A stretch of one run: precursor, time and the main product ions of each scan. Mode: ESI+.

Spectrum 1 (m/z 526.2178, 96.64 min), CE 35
# Mass  Abund
508.9979  0.54
508.3821  0.97
507.4973  1.00
480.1113  0.58
468.2650  0.45
466.4467  0.36
449.2614  0.37
409.1719  0.39
397.3391  0.30
253.3132  0.24

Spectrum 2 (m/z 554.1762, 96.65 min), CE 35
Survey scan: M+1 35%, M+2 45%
# Mass  Abund
537.3536  0.32
536.4176  0.79
535.3554  1.00
518.3974  0.35
504.8674  0.37
475.3019  0.22
437.0083  0.24
370.9313  0.40
351.2667  0.23
237.1395  0.23

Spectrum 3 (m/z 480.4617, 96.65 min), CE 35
# Mass  Abund
463.4013  0.86
462.7344  0.72
462.1137  1.00
439.7514  0.36
420.4933  0.48
419.7430  0.40
406.2251  0.56
403.2826  0.33
393.1471  0.33
350.2408  0.46

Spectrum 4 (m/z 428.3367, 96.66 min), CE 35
# Mass  Abund
411.2441  0.29
410.2691  1.00
397.1065  0.40
387.0879  0.11
384.1901  0.13
383.0685  0.11
382.3762  0.15
316.1724  0.23
254.9166  0.17
185.1810  0.16

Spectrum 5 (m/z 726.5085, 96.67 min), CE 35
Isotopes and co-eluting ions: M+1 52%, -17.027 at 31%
# Mass  Abund
709.4557  0.46
708.3824  0.45
691.3898  0.06
690.4095  0.11
673.1422  0.08
647.1641  0.07
597.4973  1.00
481.1813  0.07
445.3203  0.13
379.0170  0.07

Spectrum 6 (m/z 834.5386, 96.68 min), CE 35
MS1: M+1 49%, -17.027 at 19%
# Mass  Abund
817.2036  1.00
815.7571  0.08
799.2491  0.20
591.3308  0.50
573.3774  0.53
539.3285  0.09
451.3178  0.09
355.2250  0.07
335.2829  0.30
313.3165  0.45

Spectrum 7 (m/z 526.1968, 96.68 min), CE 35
# Mass  Abund
509.0504  0.26
508.2088  0.41
507.3827  1.00
464.6713  0.20
438.2284  0.22
437.2461  0.23
407.2463  0.19
393.4677  0.60
279.1359  0.22
235.2047  0.25

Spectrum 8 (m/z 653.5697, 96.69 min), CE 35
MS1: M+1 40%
# Mass  Abund
635.5349  1.00
634.7026  0.22
621.3391  0.14
593.4135  0.33
579.4953  0.16
565.3878  0.28
521.3600  0.17
403.3911  0.15
401.3127  0.18
383.3531  0.51

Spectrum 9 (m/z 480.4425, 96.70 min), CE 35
# Mass  Abund
463.3882  0.43
462.4220  1.00
422.2997  0.28
420.2774  0.42
419.3242  0.20
392.1706  0.24
376.2727  0.39
312.1102  0.21
284.3110  0.15
181.1487  0.18

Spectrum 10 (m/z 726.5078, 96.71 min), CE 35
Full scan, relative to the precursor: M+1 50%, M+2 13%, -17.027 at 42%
# Mass  Abund
709.4285  0.27
708.7787  0.22
708.1644  0.37
659.1918  0.11
597.6272  1.00
596.9835  0.20
554.4926  0.18
435.1053  0.12
267.0316  0.12
209.9927  0.10

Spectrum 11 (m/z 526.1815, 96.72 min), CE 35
# Mass  Abund
508.3232  0.28
507.3516  1.00
466.3677  0.26
448.1688  0.20
437.2722  0.46
435.1630  0.17
375.3257  0.24
353.2933  0.16
337.9924  0.18
321.2957  0.25

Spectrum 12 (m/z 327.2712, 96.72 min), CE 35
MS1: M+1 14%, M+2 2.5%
# Mass  Abund
311.1696  1.00
297.2251  0.09
283.2209  0.08
269.2621  0.06
255.1428  0.22
252.9900  0.24
251.0632  0.09
197.0072  0.06
182.9079  0.06
136.9975  0.08

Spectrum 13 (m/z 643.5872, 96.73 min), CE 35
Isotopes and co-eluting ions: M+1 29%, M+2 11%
# Mass  Abund
627.3775  1.00
626.5399  0.28
609.3700  0.29
608.7460  0.31
586.8687  0.25
524.9496  0.22
459.2810  0.54
398.2631  0.36
325.2764  0.21
251.0817  0.23

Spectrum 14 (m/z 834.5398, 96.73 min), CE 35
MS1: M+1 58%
# Mass  Abund
817.3876  0.61
816.7492  0.30
799.3625  0.26
781.4343  0.21
763.3232  0.12
591.2357  1.00
573.4389  0.67
561.3629  0.29
539.2305  0.43
313.3747  0.42

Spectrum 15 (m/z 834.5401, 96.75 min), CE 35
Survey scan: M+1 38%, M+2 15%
# Mass  Abund
817.4689  0.44
816.7927  0.43
799.2149  0.11
591.3388  0.57
590.6948  0.10
573.3391  1.00
561.4161  0.21
539.3338  0.25
335.3301  0.24
313.3075  0.43

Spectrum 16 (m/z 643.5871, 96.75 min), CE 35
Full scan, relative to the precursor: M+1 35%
# Mass  Abund
627.4571  1.00
626.4551  0.69
609.1942  0.80
586.6757  0.43
585.3966  0.38
527.4507  0.42
498.3063  0.46
483.0297  0.62
459.3087  0.68
396.2134  0.34

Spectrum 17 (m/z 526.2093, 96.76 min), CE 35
# Mass  Abund
509.4132  0.57
508.4702  0.64
507.4402  1.00
481.4083  0.17
467.3995  0.19
466.4637  0.26
464.8887  0.27
437.0743  0.20
381.2310  0.23
305.9879  0.25

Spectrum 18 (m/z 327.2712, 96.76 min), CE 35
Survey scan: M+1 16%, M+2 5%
# Mass  Abund
312.3256  0.07
311.1977  1.00
297.3673  0.09
255.1862  0.28
252.9077  0.13
251.1613  0.14
237.2164  0.07
215.2315  0.05
183.0777  0.09
137.0094  0.09

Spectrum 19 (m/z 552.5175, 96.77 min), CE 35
# Mass  Abund
535.3209  0.79
534.3333  1.00
507.4921  0.28
503.1171  0.50
495.5826  0.19
493.5104  0.29
477.3244  0.19
464.5084  0.33
349.3276  0.30
197.1508  0.20

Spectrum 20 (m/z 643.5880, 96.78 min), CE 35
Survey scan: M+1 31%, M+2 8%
# Mass  Abund
627.7885  0.17
627.1884  0.30
626.3106  1.00
609.1174  0.52
583.5152  0.43
575.0566  0.15
512.2636  0.15
459.4185  0.26
437.1736  0.16
370.9537  0.18

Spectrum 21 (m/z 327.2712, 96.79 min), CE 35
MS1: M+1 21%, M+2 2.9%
# Mass  Abund
311.1747  1.00
309.1450  0.05
265.0410  0.05
255.0850  0.21
253.0055  0.15
251.0272  0.10
229.0753  0.06
215.1337  0.06
182.9499  0.05
181.1542  0.07

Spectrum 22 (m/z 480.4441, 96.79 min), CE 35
# Mass  Abund
462.3693  0.81
449.2152  0.67
422.4192  1.00
420.6686  0.73
419.7440  0.64
418.3872  0.57
366.3602  0.56
361.2610  0.68
299.0015  0.60
277.0031  0.83

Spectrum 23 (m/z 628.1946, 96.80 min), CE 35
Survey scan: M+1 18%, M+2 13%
# Mass  Abund
611.2078  0.25
610.1529  1.00
609.0782  0.51
592.6695  0.58
584.7136  0.40
583.1432  0.37
567.4177  0.55
424.5093  0.23
394.7532  0.23
325.1519  0.35

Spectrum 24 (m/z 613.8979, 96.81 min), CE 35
# Mass  Abund
596.3912  0.63
595.3580  1.00
578.7295  0.32
577.4454  0.35
553.3529  0.71
511.0187  0.30
481.2989  0.27
469.3887  0.26
455.2535  0.40
437.3155  0.29

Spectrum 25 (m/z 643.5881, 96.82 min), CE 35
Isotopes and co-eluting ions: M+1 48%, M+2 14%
# Mass  Abund
626.7332  0.48
626.1003  0.41
625.2617  1.00
599.5840  0.34
585.6513  0.37
569.4435  0.39
515.3445  0.33
513.3901  0.32
427.6845  0.30
323.2660  0.35

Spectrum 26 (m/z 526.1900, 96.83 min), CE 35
# Mass  Abund
509.1876  0.45
508.2242  1.00
507.2595  0.50
477.5657  0.19
468.3795  0.37
464.3073  0.20
437.2112  0.30
410.8939  0.21
393.3110  0.23
327.3194  0.22

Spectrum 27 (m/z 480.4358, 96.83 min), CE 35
# Mass  Abund
463.2111  0.99
462.2806  1.00
422.3059  0.70
421.3779  0.36
418.3768  0.44
412.4947  0.34
393.2351  0.38
392.2347  0.26
336.3254  0.29
308.2179  0.27

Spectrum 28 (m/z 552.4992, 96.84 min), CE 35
# Mass  Abund
535.7890  0.24
535.1827  0.37
534.3655  1.00
516.9482  0.46
508.5998  0.16
506.5110  0.16
501.1084  0.15
492.2627  0.25
491.0539  0.27
488.3162  0.15

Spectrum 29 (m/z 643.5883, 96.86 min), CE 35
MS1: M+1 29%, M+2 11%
# Mass  Abund
625.9704  0.25
625.2309  1.00
615.9243  0.39
608.0246  0.20
555.4963  0.42
545.4399  0.21
451.5207  0.21
436.8204  0.22
327.2604  0.33
253.0002  0.27

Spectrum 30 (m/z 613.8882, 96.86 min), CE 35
# Mass  Abund
596.4301  0.39
595.4044  1.00
577.8563  0.44
577.1468  0.32
555.4579  0.50
553.2188  0.34
491.5915  0.47
441.2376  0.45
425.1279  0.35
367.1630  0.35

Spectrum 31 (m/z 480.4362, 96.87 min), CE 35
# Mass  Abund
463.3489  0.24
462.3868  1.00
423.3470  0.12
422.2948  0.13
419.4355  0.13
392.1751  0.23
350.2034  0.16
318.1865  0.13
248.0282  0.13
239.2225  0.13

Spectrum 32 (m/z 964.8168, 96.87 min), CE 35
# Mass  Abund
934.1860  1.00
930.2093  0.56
918.4518  0.60
906.5733  0.51
904.6020  0.88
830.7953  0.49
761.4404  0.44
648.3168  0.79
532.3583  0.64
300.2097  0.66

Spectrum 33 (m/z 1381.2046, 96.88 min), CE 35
# Mass  Abund
1208.5984  0.40
1152.5806  0.38
952.1779  0.55
889.4539  1.00
738.4761  0.31
488.4890  0.65

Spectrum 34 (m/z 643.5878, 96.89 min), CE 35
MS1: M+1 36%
# Mass  Abund
625.3570  1.00
608.0580  0.33
585.5211  0.81
581.4903  0.48
569.2534  0.25
471.4129  0.31
433.1258  0.26
403.3026  0.29
357.3608  0.33
267.0692  0.30

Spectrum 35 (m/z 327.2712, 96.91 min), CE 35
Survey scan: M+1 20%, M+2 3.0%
# Mass  Abund
310.2055  1.00
292.2723  0.04
282.2836  0.05
250.1507  0.06
228.1854  0.05
214.1496  0.05

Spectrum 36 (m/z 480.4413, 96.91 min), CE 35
# Mass  Abund
463.2004  0.21
462.3262  1.00
445.3586  0.40
444.4645  0.32
438.3737  0.20
421.2318  0.45
420.3462  0.33
392.4639  0.49
336.3323  0.20
335.3814  0.19

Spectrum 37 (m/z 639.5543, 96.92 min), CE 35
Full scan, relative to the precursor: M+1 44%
# Mass  Abund
621.3319  1.00
611.6131  0.23
593.2161  0.14
579.4833  0.20
511.0690  0.12
509.4320  0.17
406.8092  0.36
389.3060  0.43
369.3337  0.12
265.0082  0.11

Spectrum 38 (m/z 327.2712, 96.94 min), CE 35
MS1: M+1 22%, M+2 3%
# Mass  Abund
310.1221  1.00
250.2816  0.05
214.1715  0.04

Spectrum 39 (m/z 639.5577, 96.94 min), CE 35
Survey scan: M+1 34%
# Mass  Abund
621.4013  0.97
611.5512  0.30
579.3063  0.18
565.3376  0.13
547.7264  0.14
509.2402  0.19
389.2680  1.00
371.2509  0.19
351.2298  0.36
204.9762  0.14

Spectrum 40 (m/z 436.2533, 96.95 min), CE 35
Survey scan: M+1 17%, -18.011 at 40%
# Mass  Abund
418.4770  1.00
408.2685  0.51
401.4229  0.16
400.3238  0.16
390.4134  0.23
379.7351  0.16
377.3315  0.52
376.1797  0.29
333.0460  0.13
276.3170  0.13

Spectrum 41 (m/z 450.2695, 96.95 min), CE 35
# Mass  Abund
432.3748  1.00
431.2912  0.18
415.2795  0.26
414.3774  0.23
392.3804  0.40
362.4478  0.21
360.6960  0.17
349.0385  0.15
346.2112  0.15
337.3655  0.20

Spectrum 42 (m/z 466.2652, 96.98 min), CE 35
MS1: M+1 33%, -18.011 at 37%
# Mass  Abund
449.2653  0.77
448.2903  1.00
447.5044  0.64
439.2358  0.25
407.4395  0.20
406.4114  0.33
405.7365  0.47
334.3170  0.46
331.8593  0.25
250.0054  0.19

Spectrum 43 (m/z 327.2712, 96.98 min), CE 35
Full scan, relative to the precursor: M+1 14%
# Mass  Abund
310.1860  1.00
292.1720  0.05
282.2258  0.06
250.2249  0.10

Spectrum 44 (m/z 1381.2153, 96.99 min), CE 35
# Mass  Abund
1220.7175  0.49
1178.7700  0.20
1050.5764  1.00
814.1393  0.47

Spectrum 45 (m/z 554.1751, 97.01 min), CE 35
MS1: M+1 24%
# Mass  Abund
537.3171  0.18
536.5110  0.55
535.3697  1.00
494.2108  0.26
493.0927  0.32
479.3941  0.30
466.3070  0.23
465.4956  0.34
407.1022  0.24
405.3221  0.25

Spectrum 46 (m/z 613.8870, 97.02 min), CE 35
# Mass  Abund
596.2263  0.79
595.4221  1.00
579.2119  0.45
577.1143  0.34
564.4432  0.38
553.3249  0.72
546.3062  0.34
539.3683  0.51
383.2548  0.30
351.2878  0.30

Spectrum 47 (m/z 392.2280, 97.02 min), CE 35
# Mass  Abund
374.2977  1.00
357.0507  0.15
332.3082  0.16
302.3740  0.13
248.1910  0.12
243.1064  0.14
220.9638  0.09
149.9748  0.13
148.8394  0.36
141.1519  0.13

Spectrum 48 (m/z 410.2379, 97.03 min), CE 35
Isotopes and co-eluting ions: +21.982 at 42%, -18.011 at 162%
# Mass  Abund
393.3864  0.17
392.3806  1.00
391.3843  0.25
363.8968  0.08
352.1780  0.11
351.2764  0.06
350.2350  0.20
310.3715  0.10
238.2560  0.18
235.2368  0.07

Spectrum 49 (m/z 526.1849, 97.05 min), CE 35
# Mass  Abund
509.3828  0.56
508.3718  1.00
507.3892  0.45
465.3193  0.42
462.3336  0.23
436.2424  0.21
392.3526  0.26
381.4297  0.26
353.2623  0.32
351.3840  0.20

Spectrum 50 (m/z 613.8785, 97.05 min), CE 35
# Mass  Abund
597.1522  0.26
596.3463  0.35
595.3066  1.00
578.2377  0.27
577.4374  0.26
553.4355  0.27
550.5556  0.23
539.4276  0.34
365.3543  0.24
339.3430  0.23

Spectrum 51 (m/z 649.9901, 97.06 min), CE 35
# Mass  Abund
632.5278  0.40
631.4501  1.00
593.4857  0.37
591.5567  0.23
589.5105  0.55
575.3265  0.19
561.5414  0.35
549.5319  0.21
501.2826  0.21
405.4606  0.18

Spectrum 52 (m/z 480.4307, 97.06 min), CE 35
# Mass  Abund
463.3812  0.75
462.3348  1.00
445.2169  0.31
444.5062  0.23
433.7236  0.28
422.1990  0.53
420.2726  0.57
379.3145  0.23
256.2406  0.29
254.2533  0.23

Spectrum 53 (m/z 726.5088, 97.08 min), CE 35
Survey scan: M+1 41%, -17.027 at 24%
# Mass  Abund
709.5767  0.35
708.4453  1.00
691.4251  0.26
666.5147  0.35
654.1644  0.14
652.1706  0.12
645.6037  0.13
597.5320  0.91
596.5338  0.22
433.2833  0.13

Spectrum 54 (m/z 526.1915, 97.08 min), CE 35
# Mass  Abund
508.4374  0.83
507.4315  1.00
482.4077  0.19
480.6666  0.18
479.3449  0.24
477.0943  0.58
464.2582  0.19
454.2893  0.27
424.4167  0.26
394.2954  0.23

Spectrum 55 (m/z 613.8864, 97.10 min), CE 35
# Mass  Abund
596.3150  0.57
595.5377  1.00
580.9590  0.22
577.8366  0.21
553.2559  0.72
539.3134  0.36
411.4194  0.21
365.2894  0.26
293.3080  0.19
279.1085  0.28

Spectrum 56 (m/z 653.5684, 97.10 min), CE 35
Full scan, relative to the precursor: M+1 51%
# Mass  Abund
636.2667  0.10
635.4586  1.00
593.2114  0.22
579.2338  0.13
539.4073  0.12
523.4469  0.11
443.2810  0.09
407.1697  0.14
387.2656  0.13
383.3072  0.42

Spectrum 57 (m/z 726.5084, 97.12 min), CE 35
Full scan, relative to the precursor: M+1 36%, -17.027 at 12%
# Mass  Abund
709.4816  0.23
708.8032  0.70
707.5960  0.20
694.9235  0.33
691.4358  0.12
673.3268  0.19
641.5324  0.12
597.4461  1.00
594.4455  0.11
567.2997  0.12

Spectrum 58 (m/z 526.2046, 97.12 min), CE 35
# Mass  Abund
509.4568  0.73
508.4022  1.00
507.2002  0.31
479.3365  0.33
477.1578  0.55
466.2217  0.62
438.2161  0.37
422.2823  0.29
339.9505  0.25
309.0869  0.22

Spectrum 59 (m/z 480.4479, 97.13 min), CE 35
# Mass  Abund
463.3586  0.15
462.4606  1.00
444.3823  0.24
434.4088  0.18
423.4095  0.18
422.3138  0.55
420.3069  0.27
418.9758  0.29
393.2237  0.22
337.1506  0.20

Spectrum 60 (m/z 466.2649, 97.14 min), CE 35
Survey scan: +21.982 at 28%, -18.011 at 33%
# Mass  Abund
448.4509  0.99
447.3799  1.00
405.8703  0.39
392.7112  0.24
364.4167  0.73
352.4318  0.20
334.2616  0.40
283.0751  0.22
280.3141  0.23
250.0875  0.25

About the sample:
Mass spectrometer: LTQ-FT (Thermo Fisher Scientific)
Sample: blank injection
Title: LC-MS analysis of parsley
